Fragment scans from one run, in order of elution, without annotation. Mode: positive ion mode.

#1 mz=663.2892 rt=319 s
Intense [over 30%]: 337.2731. Moderate [10 to 30%]: 333.2036 / 335.2191 / 337.2374 / 338.2775. Faint [up to 10%]: 95.0864 / 105.0723 / 109.1025 / 149.1365 / 155.0060 / 211.0422 / 247.0913 / 261.1096 / 263.2323 / 331.1847 / 334.1997 / 336.2291 / 338.2362 / 339.2818 / 347.1858 / 349.1876 / 353.1663.

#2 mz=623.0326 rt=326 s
Intense [over 30%]: 477.9895 / 540.0058 / 558.0151 / 623.0321. Moderate [10 to 30%]: 393.9690 / 413.9748 / 415.9723 / 455.9864 / 475.9932 / 541.0070. Faint [up to 10%]: 269.9367 / 289.9428 / 329.9603 / 331.9532 / 333.9491 / 351.9602 / 353.9561 / 373.9658 / 395.9635 / 457.9825 / 478.9890.

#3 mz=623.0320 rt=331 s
Intense [over 30%]: 477.9879 / 540.0057 / 558.0165 / 623.0325. Moderate [10 to 30%]: 331.9535 / 393.9691 / 413.9745 / 415.9718 / 455.9873 / 475.9928 / 541.0090. Faint [up to 10%]: 245.9371 / 269.9372 / 287.9462 / 289.9418 / 290.9268 / 291.9383 / 311.9485 / 318.2990 / 329.9550 / 333.9479 / 349.9618 / 351.9602 / 353.9570 / 373.9614 / 395.9660 / 457.9814 / 478.9883.

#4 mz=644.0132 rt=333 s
Intense [over 30%]: 331.1878 / 335.2187. Moderate [10 to 30%]: 332.1927 / 336.2223. Faint [up to 10%]: 186.1035 / 187.1129 / 230.0935 / 318.2976 / 333.1886 / 334.2002 / 337.2719 / 363.2148 / 602.0182 / 644.0164.

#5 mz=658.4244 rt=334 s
Intense [over 30%]: 186.1073 / 230.0960. Moderate [10 to 30%]: 127.0336 / 185.1001 / 331.1869 / 578.4136. Faint [up to 10%]: 188.1062 / 208.2084 / 231.1003 / 232.0914 / 332.1906 / 335.2228 / 347.1554 / 347.1778 / 351.2145 / 353.1643 / 365.1611 / 371.2143 / 473.1877 / 502.4871 / 519.3495 / 522.3845 / 560.3985 / 563.3866 / 579.4110 / 580.4093 / 614.4319 / 615.4368.

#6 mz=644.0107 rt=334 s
Intense [over 30%]: 331.1874 / 332.1911 / 335.2188. Moderate [10 to 30%]: 333.2007. Faint [up to 10%]: 334.2043 / 336.2242.

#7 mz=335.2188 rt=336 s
Intense [over 30%]: 335.2180. Moderate [10 to 30%]: 95.0872 / 123.1188 / 333.1986. Faint [up to 10%]: 102.0921 / 107.0865 / 121.1006 / 126.0592 / 135.1230 / 137.1013 / 145.0483 / 150.0690 / 153.0433 / 181.0852 / 182.1010 / 184.0894 / 185.1053 / 189.1648 / 202.1016 / 204.0937 / 213.0790 / 223.0908 / 243.2510 / 247.0873 / 274.2232 / 277.2148 / 332.2949 / 333.2269.

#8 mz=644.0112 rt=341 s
Intense [over 30%]: 333.2042 / 644.0071. Moderate [10 to 30%]: 95.0897 / 203.0814 / 331.1902 / 334.2111 / 335.2129 / 361.1990 / 473.2049 / 474.1912 / 602.0226. Faint [up to 10%]: 120.0638 / 139.0679 / 141.0561 / 144.0988 / 186.1028 / 187.1065 / 205.1086 / 207.1381 / 318.2014 / 322.1885 / 326.1458 / 336.2166 / 337.2790 / 391.0572 / 408.2138 / 625.0901 / 642.3615.

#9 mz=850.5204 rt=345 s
Intense [over 30%]: 146.9821 / 483.2473 / 542.3200 / 543.3231. Moderate [10 to 30%]: 337.2729 / 484.2513. Faint [up to 10%]: 164.9954 / 338.2767 / 359.2557 / 485.2511 / 544.3235.

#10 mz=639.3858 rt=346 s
Intense [over 30%]: 331.1873. Moderate [10 to 30%]: 332.1910 / 333.2018.

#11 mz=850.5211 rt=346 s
Intense [over 30%]: 146.9824 / 483.2483 / 542.3212 / 543.3246. Moderate [10 to 30%]: 337.2719 / 359.2567 / 484.2504. Faint [up to 10%]: 122.0355 / 184.0722 / 271.1288 / 331.1876 / 338.2675 / 353.1724 / 371.1364 / 375.2280 / 379.2177 / 383.1606 / 383.1875 / 457.1851 / 471.2539 / 485.2661 / 514.3227 / 521.2289 / 522.2510 / 541.3041 / 544.2731 / 544.3307 / 545.2572.

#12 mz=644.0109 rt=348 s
Intense [over 30%]: 203.0815 / 333.2023. Moderate [10 to 30%]: 204.0851 / 334.2073 / 335.2116. Faint [up to 10%]: 120.0805 / 157.0777 / 184.0690 / 205.0893 / 211.1420 / 303.1899 / 317.2147 / 331.1865 / 332.1951 / 332.3229 / 337.2389 / 367.1715 / 473.1899 / 581.2509 / 602.0283 / 644.0141.

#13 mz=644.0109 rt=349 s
Intense [over 30%]: 203.0817 / 333.2026 / 335.2176. Moderate [10 to 30%]: 204.0885 / 332.3089 / 602.0134. Faint [up to 10%]: 95.0904 / 109.0270 / 109.1076 / 123.0401 / 140.0704 / 157.0739 / 165.0970 / 219.1440 / 221.1229 / 233.0708 / 257.1994 / 267.0872 / 275.0540 / 277.2181 / 331.1846 / 334.2104 / 335.0934 / 336.2280 / 337.2383 / 349.2098 / 603.0150 / 644.0178.

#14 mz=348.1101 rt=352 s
Intense [over 30%]: 300.0890. Moderate [10 to 30%]: 119.0882 / 272.0569 / 273.0652 / 274.0604 / 302.0942 / 303.0858 / 311.2940 / 315.1180. Faint [up to 10%]: 97.9963 / 102.0931 / 120.0880 / 123.0459 / 145.0552 / 146.0208 / 150.0998 / 151.1131 / 154.0222 / 163.0744 / 171.1191 / 202.1105 / 233.1134 / 252.0562 / 257.0655 / 284.1918 / 300.0546 / 301.0910 / 324.1278.

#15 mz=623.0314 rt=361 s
Intense [over 30%]: 477.9895 / 540.0066 / 558.0170 / 623.0313. Moderate [10 to 30%]: 331.9547 / 393.9711 / 413.9776 / 415.9728 / 455.9874 / 475.9929 / 541.0098. Faint [up to 10%]: 269.9366 / 287.9464 / 289.9442 / 290.9252 / 329.9580 / 333.9486 / 351.9596 / 353.9538 / 373.9648 / 457.9810 / 478.9904 / 559.0229.

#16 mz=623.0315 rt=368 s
Intense [over 30%]: 477.9886 / 540.0062 / 623.0316. Moderate [10 to 30%]: 331.9536 / 393.9716 / 413.9766 / 415.9722 / 455.9868 / 475.9934 / 558.0157. Faint [up to 10%]: 287.9471 / 289.9440 / 291.9396 / 333.9485 / 351.9596 / 353.9567 / 373.9650 / 391.9732 / 395.9622 / 457.9868 / 478.9862 / 541.0094 / 559.0181.

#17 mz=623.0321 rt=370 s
Intense [over 30%]: 477.9897 / 540.0054 / 558.0163 / 623.0318. Moderate [10 to 30%]: 331.9533 / 393.9706 / 413.9761 / 415.9712 / 455.9854 / 475.9938 / 541.0090. Faint [up to 10%]: 269.9370 / 287.9479 / 289.9420 / 290.9283 / 291.9384 / 311.9476 / 329.9592 / 351.9594 / 353.9552 / 373.9620 / 395.9655 / 457.9832 / 478.9845 / 494.0026 / 559.0200.

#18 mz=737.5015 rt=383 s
Intense [over 30%]: 737.5010. Faint [up to 10%]: 133.0862 / 184.0749 / 186.0748 / 442.3155 / 443.3173 / 599.4972.

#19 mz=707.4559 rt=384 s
Intense [over 30%]: 707.4556. Faint [up to 10%]: 103.0447 / 184.0739 / 185.0709 / 539.2706 / 540.2637 / 649.4469 / 650.4626.

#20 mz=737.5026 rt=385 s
Intense [over 30%]: 737.5029. Faint [up to 10%]: 173.1127 / 184.0699 / 191.0722 / 231.1157 / 249.1203 / 250.1254 / 267.1748 / 269.0839 / 273.1842 / 280.1004 / 295.1258 / 295.1678 / 296.1356 / 297.2370 / 300.2280 / 305.1134 / 390.1942 / 395.1298 / 467.3131 / 468.3145 / 474.3775 / 561.3276 / 595.3570 / 599.4958 / 600.5110 / 707.4299 / 735.4482.

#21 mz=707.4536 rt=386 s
Intense [over 30%]: 707.4565. Faint [up to 10%]: 176.0426 / 184.0745 / 185.0727 / 249.1081 / 277.1038 / 277.2165 / 291.0683 / 539.2653 / 649.4465 / 650.4540.

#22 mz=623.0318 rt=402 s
Intense [over 30%]: 477.9883 / 540.0063 / 558.0175 / 623.0319. Moderate [10 to 30%]: 393.9694 / 413.9778 / 415.9725 / 455.9873 / 475.9940. Faint [up to 10%]: 125.9938 / 269.9361 / 287.9482 / 289.9415 / 311.9450 / 329.9543 / 331.9549 / 351.9603 / 352.9486 / 353.9562 / 373.9655 / 395.9636 / 457.9818 / 478.9882 / 541.0067 / 559.0210.

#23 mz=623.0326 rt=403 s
Intense [over 30%]: 477.9886 / 540.0064 / 558.0164 / 623.0313. Moderate [10 to 30%]: 331.9540 / 351.9603 / 393.9722 / 413.9751 / 415.9733 / 455.9868 / 475.9941 / 541.0075. Faint [up to 10%]: 289.9436 / 290.9276 / 291.9399 / 329.9598 / 352.9451 / 353.9556 / 373.9641 / 391.9743 / 395.9672 / 457.9828 / 559.0212.

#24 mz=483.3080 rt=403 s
Intense [over 30%]: 163.0734 / 423.2487 / 437.3022 / 483.3077. Moderate [10 to 30%]: 201.0876 / 283.1689 / 309.2166 / 424.2521. Faint [up to 10%]: 147.0443 / 160.0494 / 173.0583 / 188.0832 / 255.1335 / 255.1709 / 260.1027 / 297.1831 / 301.1387 / 326.2214 / 327.2276 / 340.3141 / 341.1677 / 395.2226 / 395.2522 / 438.3039 / 449.3030 / 451.2810 / 465.2992 / 466.2979.

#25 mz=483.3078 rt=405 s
Intense [over 30%]: 163.0737 / 423.2508 / 437.3001 / 483.3072. Moderate [10 to 30%]: 283.1670 / 309.2175 / 325.2116 / 424.2508 / 438.3056 / 465.2992. Faint [up to 10%]: 147.0426 / 164.0780 / 188.0800 / 201.0890 / 255.1369 / 255.1744 / 260.1010 / 301.1410 / 311.1983 / 313.1366 / 327.2306 / 341.1716 / 395.2212 / 395.2823 / 409.2722 / 449.3022 / 451.2809 / 466.3050.

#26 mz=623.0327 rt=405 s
Intense [over 30%]: 477.9887 / 540.0063 / 558.0176 / 623.0331. Moderate [10 to 30%]: 351.9614 / 393.9719 / 413.9756 / 415.9727 / 455.9884 / 475.9926 / 541.0109. Faint [up to 10%]: 245.9358 / 269.9349 / 287.9491 / 289.9422 / 290.9261 / 311.9478 / 329.9573 / 331.9538 / 373.9617 / 391.9768 / 457.9877 / 478.9904.

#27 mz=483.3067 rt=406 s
Intense [over 30%]: 163.0745 / 423.2501 / 424.2534 / 437.3006 / 483.3069. Moderate [10 to 30%]: 147.0422 / 164.0789 / 188.0832 / 283.1703 / 311.1971 / 319.1071 / 325.2106 / 326.2205 / 327.2329 / 375.1780 / 395.2169 / 395.2865 / 423.2995 / 439.3136 / 449.2927 / 451.2905 / 465.2965. Faint [up to 10%]: 148.0499 / 150.0675 / 202.0980 / 260.1024 / 263.0520 / 481.3499.

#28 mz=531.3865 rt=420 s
Intense [over 30%]: 531.3872. Moderate [10 to 30%]: 363.1722. Faint [up to 10%]: 159.1130 / 184.0677 / 207.2015 / 251.0446 / 307.1070 / 318.2240 / 349.1799 / 352.3355 / 370.3328 / 419.2277 / 420.2428 / 475.2947.

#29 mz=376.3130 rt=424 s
Intense [over 30%]: 102.0933 / 123.1184 / 302.1963 / 311.2960 / 368.3524 / 374.3021. Moderate [10 to 30%]: 124.1232 / 202.1079 / 312.3001 / 369.3575. Faint [up to 10%]: 104.0974 / 116.0731 / 125.0066 / 125.1370 / 128.1096 / 157.0982 / 184.1710 / 193.1633 / 233.0632 / 249.1677 / 250.1689 / 251.1799 / 267.2081 / 303.1768 / 303.1972 / 311.2514 / 324.2127 / 368.3051.

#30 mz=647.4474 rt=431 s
Intense [over 30%]: 247.1304. Moderate [10 to 30%]: 195.1005 / 209.1118 / 251.1267 / 281.1374 / 647.4468. Faint [up to 10%]: 136.0533 / 138.0519 / 151.0713 / 175.1093 / 191.1030 / 192.1174 / 219.0997 / 219.1376 / 235.1332 / 248.1350 / 252.1305 / 261.1497 / 265.1097 / 317.1953 / 319.2240 / 335.2137 / 337.2375 / 351.2185 / 353.2342 / 475.3396 / 585.3683 / 645.4385.

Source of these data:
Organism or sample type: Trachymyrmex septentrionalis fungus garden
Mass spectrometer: maXis
Sample: method: C18 reversed phase, ESI positive, maXis Q-TOF; extract: dichloromethane:methanol 2:1; material: fungus garden
Dataset: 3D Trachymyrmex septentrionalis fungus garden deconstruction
